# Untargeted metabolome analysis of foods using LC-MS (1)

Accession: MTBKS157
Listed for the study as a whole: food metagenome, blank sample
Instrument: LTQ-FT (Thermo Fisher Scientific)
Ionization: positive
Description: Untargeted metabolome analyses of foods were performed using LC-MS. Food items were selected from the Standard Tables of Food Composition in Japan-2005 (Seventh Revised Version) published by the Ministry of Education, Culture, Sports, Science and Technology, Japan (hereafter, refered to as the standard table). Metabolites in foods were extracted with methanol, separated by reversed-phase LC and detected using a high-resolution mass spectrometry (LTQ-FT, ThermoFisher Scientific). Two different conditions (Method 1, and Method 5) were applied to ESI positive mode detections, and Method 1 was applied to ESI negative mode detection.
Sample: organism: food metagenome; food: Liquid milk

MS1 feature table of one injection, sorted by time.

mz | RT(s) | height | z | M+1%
1124.103 | 2009 | 4.9e3 | - | -
984.145 | 2014 | 3.6e4 | - | -
750.203 | 2014 | 9.1e3 | - | -
561.194 | 2014 | 6.1e3 | - | -
207.159 | 2014 | 4.0e3 | - | -
836.370 | 2018 | 3.6e4 | 3 | 144
747.361 | 2018 | 2.5e4 | - | -
747.529 | 2018 | 1.6e4 | - | -
613.491 | 2018 | 6.5e3 | - | -
615.795 | 2018 | 4.8e3 | - | -
685.236 | 2024 | 2.7e3 | - | -
750.350 | 2030 | 2.3e4 | - | -
715.858 | 2035 | 1.1e4 | 2 | 75
466.514 | 2040 | 3.8e4 | 2 | 48
466.764 | 2040 | 3.0e4 | - | -
879.435 | 2045 | 4.2e4 | - | -
610.347 | 2045 | 9.2e3 | - | -
610.096 | 2045 | 5.2e3 | - | -
279.159 | 2045 | 5.1e3 | - | -
456.663 | 2057 | 2.7e4 | - | -
505.584 | 2057 | 2.0e4 | 3 | 70
446.750 | 2057 | 1.2e4 | 2 | 63
892.495 | 2057 | 9.5e3 | - | -
570.578 | 2063 | 4.3e4 | - | -
199.988 | 2063 | 1.3e4 | - | -
1127.641 | 2063 | 4.7e3 | - | -
746.849 | 2068 | 3.2e4 | 2 | 69
746.598 | 2068 | 2.4e4 | - | -
842.848 | 2068 | 1.8e4 | - | -
627.371 | 2068 | 1.4e4 | - | -
621.286 | 2068 | 1.1e4 | - | -
796.113 | 2075 | 4.6e4 | - | -
728.033 | 2075 | 2.5e4 | - | -
571.517 | 2075 | 1.5e4 | - | -
710.358 | 2080 | 5.0e4 | - | -
742.095 | 2080 | 1.0e4 | - | -
328.223 | 2080 | 3.7e3 | - | -
182.985 | 2080 | 3.0e3 | - | -
846.401 | 2086 | 2.3e4 | - | -
453.251 | 2092 | 4.7e4 | 2 | 49
945.477 | 2092 | 4.1e4 | - | -
558.306 | 2097 | 5.7e4 | - | -
797.856 | 2097 | 4.6e4 | - | -
906.091 | 2097 | 2.3e4 | - | -
906.763 | 2097 | 2.2e4 | - | -
679.819 | 2097 | 2.0e4 | - | -
767.351 | 2097 | 1.5e4 | - | -
668.865 | 2097 | 1.3e4 | - | -
873.675 | 2102 | 4.7e4 | - | -
629.583 | 2102 | 2.5e4 | - | -
629.330 | 2102 | 2.4e4 | 2 | 98
820.270 | 2102 | 2.2e4 | - | -
962.241 | 2102 | 1.5e4 | - | -
750.198 | 2102 | 1.4e4 | - | -
959.678 | 2102 | 1.3e4 | - | -
519.210 | 2102 | 1.3e4 | - | -
748.639 | 2102 | 1.2e4 | - | -
830.784 | 2102 | 7.0e3 | - | -
518.834 | 2102 | 4.7e3 | - | -
717.087 | 2107 | 4.8e4 | - | -
964.822 | 2107 | 1.5e4 | - | -
614.736 | 2107 | 1.5e4 | - | -
516.972 | 2107 | 9.1e3 | - | -
675.746 | 2107 | 8.3e3 | - | -
433.759 | 2112 | 2.3e4 | - | -
694.813 | 2112 | 2.3e4 | - | -
613.689 | 2117 | 6.1e3 | - | -
846.803 | 2122 | 3.1e4 | - | -
689.680 | 2128 | 2.2e4 | - | -
847.414 | 2128 | 6.1e3 | - | -
693.358 | 2133 | 3.8e4 | - | -
866.449 | 2133 | 8.4e3 | - | -
929.431 | 2138 | 4.6e4 | - | -
929.180 | 2138 | 3.7e4 | - | -
928.928 | 2138 | 2.2e4 | - | -
1148.842 | 2138 | 9.2e3 | - | -
224.186 | 2138 | 4.3e3 | - | -
669.844 | 2144 | 5.9e4 | - | -
636.642 | 2144 | 5.2e4 | 3 | 96
688.950 | 2144 | 5.0e4 | - | -
805.189 | 2144 | 5.0e4 | - | -
1054.756 | 2144 | 4.9e4 | - | -
1005.987 | 2144 | 4.9e4 | - | -
1006.236 | 2144 | 4.8e4 | - | -
689.150 | 2144 | 4.3e4 | - | -
805.388 | 2144 | 3.5e4 | - | -
688.749 | 2144 | 3.2e4 | - | -
689.351 | 2144 | 2.9e4 | - | -
846.405 | 2144 | 1.4e4 | - | -
812.452 | 2150 | 4.8e4 | - | -
1006.498 | 2150 | 6.8e3 | - | -
827.606 | 2155 | 5.0e4 | - | -
676.136 | 2155 | 2.8e4 | - | -
734.570 | 2155 | 2.5e4 | - | -
761.344 | 2155 | 5.3e3 | - | -
827.807 | 2161 | 5.8e4 | - | -
855.759 | 2166 | 2.6e4 | - | -
642.569 | 2172 | 3.2e4 | - | -
844.205 | 2177 | 5.0e4 | - | -
1054.756 | 2177 | 4.2e4 | - | -
578.072 | 2177 | 1.6e4 | 2 | 83
703.007 | 2177 | 8.4e3 | - | -
735.368 | 2182 | 1.7e4 | - | -
959.679 | 2182 | 7.7e3 | - | -
673.222 | 2182 | 6.0e3 | - | -
460.380 | 2182 | 5.7e3 | - | -
698.868 | 2187 | 5.7e4 | - | -
675.925 | 2187 | 5.6e4 | - | -
758.372 | 2187 | 4.6e4 | 3 | 103
569.281 | 2187 | 4.2e4 | - | -
617.829 | 2187 | 4.1e4 | 2 | 116
569.029 | 2187 | 3.5e4 | 2 | 78
863.390 | 2187 | 3.1e4 | 1 | 55
773.315 | 2187 | 2.2e4 | - | -
844.911 | 2187 | 2.1e4 | - | -
962.243 | 2187 | 1.0e4 | - | -
612.642 | 2187 | 1.0e4 | - | -
847.049 | 2187 | 7.1e3 | - | -
859.598 | 2192 | 4.7e4 | - | -
820.985 | 2192 | 1.8e4 | - | -
1120.600 | 2192 | 8.3e3 | - | -
324.207 | 2203 | 3.4e4 | - | -
618.739 | 2203 | 3.1e4 | - | -
618.537 | 2203 | 3.1e4 | - | -
646.330 | 2203 | 2.8e4 | - | -
645.926 | 2203 | 1.8e4 | - | -
618.940 | 2203 | 1.6e4 | - | -
1054.492 | 2203 | 1.4e4 | - | -
493.758 | 2203 | 1.3e4 | - | -
554.318 | 2209 | 4.3e4 | - | -
461.599 | 2209 | 2.0e4 | - | -
922.192 | 2209 | 1.3e4 | - | -
839.159 | 2209 | 5.8e3 | - | -
869.696 | 2214 | 3.4e4 | - | -
519.210 | 2214 | 7.6e3 | - | -
812.452 | 2219 | 2.0e4 | - | -
671.752 | 2219 | 7.3e3 | - | -
1022.982 | 2225 | 5.6e4 | - | -
405.729 | 2225 | 5.5e4 | - | -
818.386 | 2225 | 5.2e4 | - | -
713.333 | 2225 | 2.7e4 | - | -
545.041 | 2225 | 1.8e4 | - | -
613.690 | 2225 | 5.2e3 | - | -
417.227 | 2231 | 5.2e4 | - | -
677.312 | 2231 | 1.3e4 | - | -
747.086 | 2231 | 6.8e3 | - | -
207.159 | 2231 | 4.8e3 | - | -
958.948 | 2237 | 5.7e4 | 2 | 98
459.129 | 2237 | 1.7e4 | - | -
279.159 | 2237 | 4.4e3 | - | -
570.277 | 2242 | 5.4e4 | - | -
639.070 | 2242 | 1.6e4 | - | -
689.351 | 2247 | 5.3e4 | - | -
974.463 | 2247 | 3.7e4 | - | -
718.850 | 2247 | 1.7e4 | - | -
675.750 | 2247 | 6.0e3 | - | -
800.049 | 2247 | 4.1e3 | - | -
818.385 | 2258 | 5.9e4 | - | -
817.583 | 2258 | 5.8e4 | - | -
625.000 | 2258 | 3.6e4 | - | -
650.532 | 2258 | 2.8e4 | - | -
599.283 | 2258 | 2.6e4 | - | -
663.631 | 2258 | 1.8e4 | - | -
625.336 | 2258 | 1.7e4 | - | -
246.171 | 2258 | 3.3e3 | - | -
804.248 | 2263 | 4.4e4 | - | -
1002.491 | 2263 | 3.8e4 | - | -
707.221 | 2263 | 1.3e4 | - | -
691.630 | 2263 | 5.5e3 | - | -
436.344 | 2263 | 4.2e3 | - | -
814.407 | 2269 | 2.7e4 | - | -
266.138 | 2274 | 1.4e4 | - | -
801.394 | 2274 | 1.0e4 | - | -
959.681 | 2274 | 9.9e3 | - | -
727.751 | 2280 | 5.5e4 | 3 | 140
1042.222 | 2280 | 5.0e4 | - | -
1042.473 | 2280 | 4.0e4 | - | -
826.373 | 2280 | 3.1e4 | 3 | 127
620.531 | 2280 | 2.3e4 | - | -
629.352 | 2280 | 1.3e4 | - | -
673.218 | 2280 | 7.7e3 | - | -
609.795 | 2285 | 3.5e4 | - | -
915.434 | 2285 | 2.6e4 | - | -
839.157 | 2285 | 6.8e3 | - | -
583.842 | 2295 | 5.3e4 | - | -
618.150 | 2295 | 3.1e4 | - | -
748.641 | 2295 | 8.5e3 | - | -
556.783 | 2300 | 3.5e4 | - | -
612.643 | 2300 | 9.7e3 | - | -
798.565 | 2305 | 3.4e4 | - | -
798.404 | 2305 | 2.7e4 | - | -
675.374 | 2305 | 1.3e4 | - | -
242.012 | 2310 | 4.4e4 | - | -
754.044 | 2310 | 2.5e4 | - | -
259.038 | 2310 | 1.2e4 | - | -
283.038 | 2310 | 8.6e3 | - | -
815.904 | 2316 | 5.5e4 | - | -
719.828 | 2316 | 1.8e4 | - | -
815.739 | 2323 | 5.3e4 | 3 | 92
924.445 | 2328 | 4.9e4 | - | -
435.240 | 2328 | 4.4e4 | - | -
507.226 | 2328 | 7.6e3 | - | -
990.209 | 2334 | 4.4e4 | - | -
990.460 | 2334 | 3.8e4 | - | -
392.287 | 2334 | 1.1e4 | - | -
798.729 | 2339 | 5.1e4 | - | -
799.067 | 2339 | 1.7e4 | - | -
195.087 | 2339 | 1.6e4 | - | -
971.207 | 2339 | 9.5e3 | - | -
829.064 | 2345 | 3.0e4 | 3 | 93
829.232 | 2345 | 2.5e4 | - | -
199.988 | 2345 | 9.4e3 | - | -
615.797 | 2345 | 8.6e3 | - | -
746.876 | 2345 | 6.6e3 | - | -
343.123 | 2345 | 5.3e3 | - | -
596.331 | 2350 | 3.8e4 | - | -
773.278 | 2350 | 3.2e4 | - | -
966.953 | 2350 | 1.1e4 | - | -
773.393 | 2355 | 2.7e4 | - | -
431.229 | 2355 | 1.1e4 | - | -
846.077 | 2355 | 7.3e3 | - | -
518.296 | 2365 | 1.8e4 | - | -
417.214 | 2365 | 1.1e4 | - | -
758.149 | 2376 | 3.9e4 | 1 | 70
650.166 | 2381 | 4.7e4 | - | -
650.769 | 2386 | 5.7e4 | - | -
541.974 | 2386 | 5.1e4 | - | -
692.015 | 2386 | 4.6e4 | - | -
569.275 | 2392 | 5.4e4 | 3 | 75
391.284 | 2392 | 4.0e4 | - | -
683.131 | 2397 | 2.4e4 | - | -
583.133 | 2402 | 5.1e4 | - | -
768.144 | 2402 | 3.8e4 | - | -
582.933 | 2402 | 3.5e4 | - | -
1025.761 | 2402 | 1.4e4 | - | -
560.760 | 2402 | 1.1e4 | - | -
583.332 | 2407 | 3.5e4 | - | -
788.142 | 2417 | 4.2e4 | - | -
962.252 | 2417 | 3.0e4 | - | -
612.644 | 2417 | 2.7e4 | - | -
785.137 | 2427 | 5.3e4 | - | -
686.870 | 2427 | 5.0e4 | - | -
784.565 | 2427 | 4.3e4 | - | -
610.555 | 2427 | 2.8e4 | - | -
1124.111 | 2427 | 2.2e4 | - | -
266.233 | 2427 | 9.6e3 | - | -
686.749 | 2432 | 4.3e4 | - | -
915.154 | 2432 | 3.5e4 | 3 | 163
562.951 | 2432 | 2.9e4 | - | -
686.618 | 2432 | 2.5e4 | - | -
562.069 | 2432 | 1.6e4 | - | -
962.237 | 2438 | 3.2e4 | - | -
520.463 | 2438 | 1.0e4 | - | -
491.249 | 2442 | 2.8e4 | - | -
563.833 | 2442 | 2.3e4 | - | -
576.131 | 2447 | 5.9e4 | - | -
454.070 | 2447 | 5.3e4 | - | -
496.266 | 2447 | 5.3e4 | - | -
562.142 | 2447 | 5.2e4 | - | -
413.043 | 2447 | 4.5e4 | - | -
221.092 | 2447 | 4.1e4 | - | -
755.266 | 2447 | 4.0e4 | - | -
591.094 | 2447 | 3.3e4 | - | -
614.738 | 2447 | 2.7e4 | - | -
316.038 | 2447 | 2.6e4 | - | -
677.024 | 2447 | 1.5e4 | - | -
655.866 | 2452 | 5.6e4 | - | -
754.982 | 2452 | 5.1e4 | - | -
291.055 | 2452 | 1.9e4 | - | -
660.862 | 2452 | 1.9e4 | - | -
227.081 | 2457 | 4.8e4 | - | -
520.336 | 2457 | 2.2e4 | - | -
755.416 | 2457 | 1.9e4 | - | -
830.397 | 2462 | 3.1e4 | - | -
958.480 | 2472 | 2.7e4 | - | -
675.747 | 2472 | 2.3e4 | - | -
482.099 | 2472 | 1.3e4 | - | -
670.983 | 2476 | 5.7e4 | - | -
767.125 | 2476 | 5.4e4 | - | -
843.096 | 2476 | 4.0e4 | - | -
952.629 | 2476 | 3.6e4 | - | -
815.769 | 2476 | 3.5e4 | - | -
517.714 | 2476 | 3.2e4 | - | -
561.194 | 2476 | 2.9e4 | - | -
748.642 | 2476 | 2.1e4 | - | -
480.489 | 2476 | 1.5e4 | - | -
517.341 | 2476 | 1.1e4 | - | -
964.815 | 2486 | 3.7e4 | - | -
1094.801 | 2490 | 5.2e4 | - | -
195.088 | 2490 | 1.0e4 | - | -
677.336 | 2496 | 4.7e4 | 3 | 94
621.848 | 2496 | 3.9e4 | - | -
530.297 | 2502 | 2.1e4 | - | -
745.023 | 2507 | 2.8e4 | - | -
562.069 | 2507 | 1.1e4 | - | -
483.070 | 2507 | 1.1e4 | - | -
674.195 | 2512 | 5.6e4 | - | -
674.030 | 2512 | 5.4e4 | 3 | 94
702.677 | 2512 | 1.9e4 | - | -
819.458 | 2512 | 1.7e4 | - | -
819.624 | 2512 | 1.6e4 | - | -
702.537 | 2517 | 2.1e4 | - | -
812.997 | 2522 | 8.6e3 | - | -
702.391 | 2528 | 1.2e4 | - | -
392.287 | 2528 | 1.2e4 | - | -
749.416 | 2534 | 5.6e4 | - | -
752.003 | 2534 | 3.6e4 | - | -
761.581 | 2539 | 3.9e4 | 3 | 141
762.085 | 2539 | 3.8e4 | - | -
653.071 | 2539 | 2.3e4 | - | -
606.483 | 2544 | 5.3e4 | - | -
743.417 | 2544 | 5.2e4 | - | -
888.095 | 2544 | 4.4e4 | - | -
764.757 | 2544 | 4.4e4 | - | -
634.643 | 2544 | 3.9e4 | - | -
778.091 | 2544 | 3.0e4 | - | -
607.345 | 2544 | 2.9e4 | - | -
866.983 | 2544 | 2.4e4 | - | -
652.929 | 2544 | 1.7e4 | - | -
888.279 | 2549 | 4.3e4 | - | -
740.582 | 2549 | 4.2e4 | - | -
743.267 | 2549 | 3.9e4 | - | -
764.587 | 2549 | 3.5e4 | 3 | 94
965.905 | 2554 | 4.5e4 | - | -
813.513 | 2554 | 4.2e4 | - | -
199.029 | 2554 | 1.2e4 | - | -
778.422 | 2559 | 5.2e4 | - | -
869.486 | 2559 | 4.6e4 | - | -
631.342 | 2559 | 4.4e4 | - | -
868.488 | 2559 | 3.6e4 | - | -
621.355 | 2564 | 4.7e4 | - | -
959.681 | 2564 | 4.5e4 | - | -
1120.620 | 2564 | 3.7e4 | - | -
520.710 | 2564 | 1.6e4 | - | -
684.379 | 2569 | 4.9e4 | - | -
957.532 | 2569 | 4.1e4 | - | -
964.819 | 2569 | 3.4e4 | - | -
957.738 | 2569 | 3.0e4 | - | -
747.091 | 2569 | 2.6e4 | - | -
560.760 | 2569 | 2.0e4 | - | -
789.171 | 2573 | 3.4e4 | - | -
561.198 | 2573 | 3.4e4 | - | -
673.216 | 2573 | 2.4e4 | - | -
674.478 | 2573 | 1.9e4 | - | -
517.966 | 2573 | 1.6e4 | - | -
561.193 | 2578 | 2.8e4 | - | -
967.414 | 2578 | 2.8e4 | - | -
783.602 | 2583 | 5.0e4 | - | -
635.844 | 2588 | 4.7e4 | - | -
590.355 | 2596 | 5.7e4 | - | -
682.051 | 2598 | 4.0e4 | - | -
835.624 | 2598 | 3.5e4 | - | -
818.267 | 2601 | 3.8e4 | - | -
249.207 | 2605 | 2.3e4 | - | -
813.146 | 2605 | 2.1e4 | - | -
198.185 | 2605 | 1.9e4 | - | -
491.232 | 2610 | 5.5e4 | - | -
560.753 | 2628 | 3.3e4 | - | -
1120.593 | 2632 | 5.8e4 | - | -
560.318 | 2632 | 5.4e4 | - | -
677.024 | 2632 | 4.8e4 | - | -
520.462 | 2632 | 2.9e4 | - | -
517.344 | 2632 | 2.9e4 | - | -
750.205 | 2635 | 5.5e4 | - | -
520.713 | 2635 | 2.6e4 | - | -
615.791 | 2639 | 3.0e4 | - | -
706.496 | 2658 | 3.0e4 | - | -
933.264 | 2664 | 5.1e4 | - | -
324.208 | 2668 | 2.9e4 | - | -
198.185 | 2668 | 2.1e4 | - | -
729.041 | 2670 | 4.8e4 | - | -
519.211 | 2670 | 2.9e4 | - | -
1248.357 | 2675 | 5.4e4 | - | -
1120.594 | 2699 | 5.5e4 | - | -
1122.334 | 2699 | 5.2e4 | - | -
1125.854 | 2699 | 5.1e4 | - | -
520.209 | 2699 | 3.4e4 | - | -
396.619 | 2703 | 5.9e4 | - | -
520.464 | 2706 | 3.9e4 | - | -
186.113 | 2758 | 5.3e4 | - | -
920.701 | 2775 | 5.3e4 | - | -
966.130 | 2951 | 4.7e4 | - | -
518.460 | 2957 | 3.2e4 | - | -
673.216 | 2970 | 3.3e4 | - | -
1120.597 | 2973 | 4.2e4 | - | -
614.736 | 2978 | 4.7e4 | - | -
394.605 | 2978 | 4.4e4 | - | -
518.467 | 2983 | 2.0e4 | - | -
249.206 | 2996 | 1.5e4 | - | -
920.730 | 3005 | 3.1e4 | - | -
562.071 | 3010 | 3.8e4 | - | -
748.636 | 3010 | 2.4e4 | - | -
1125.865 | 3010 | 1.8e4 | - | -
517.714 | 3015 | 5.0e4 | - | -
562.949 | 3015 | 4.5e4 | - | -
516.970 | 3015 | 3.9e4 | - | -
959.674 | 3015 | 3.2e4 | - | -
613.683 | 3049 | 1.1e4 | - | -
962.231 | 3053 | 2.5e4 | - | -
1124.117 | 3053 | 1.7e4 | - | -
